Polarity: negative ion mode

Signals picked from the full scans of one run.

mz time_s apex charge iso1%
418.744 1082 3.7e1 - -
333.768 1082 3.1e1 - -
146.895 1083 5.1e1 - -
308.780 1084 4.6e1 - -
307.785 1084 3.2e1 - -
404.709 1085 3.0e1 - -
306.782 1086 5.9e1 - -
422.754 1087 3.4e1 - -
301.787 1087 3.3e1 - -
218.830 1087 3.2e1 - -
310.781 1088 3.4e1 - -
363.712 1089 3.3e1 - -
358.721 1089 3.3e1 - -
304.784 1090 6.5e1 - -
303.785 1091 4.2e1 - -
448.680 1092 3.2e1 - -
305.786 1093 6.5e1 - -
306.785 1093 5.8e1 - -
360.714 1094 4.0e1 - -
300.782 1094 3.0e1 - -
361.711 1095 3.0e1 - -
302.785 1098 5.4e1 - -
300.788 1101 3.0e1 - -
306.784 1106 5.1e1 - -
302.785 1107 4.3e1 - -
246.936 1109 4.7e1 - -
248.939 1110 4.3e1 - -
304.788 1117 4.4e1 - -
144.898 1122 3.0e1 - -
306.786 1126 3.4e1 - -
305.787 1129 3.1e1 - -
304.786 1134 4.3e1 - -
246.939 1141 3.5e1 - -
302.784 1147 3.3e1 - -
248.939 1149 5.5e1 - -
248.941 1152 3.9e1 - -
304.787 1154 3.3e1 - -
304.782 1155 3.1e1 - -
248.942 1165 4.5e1 - -
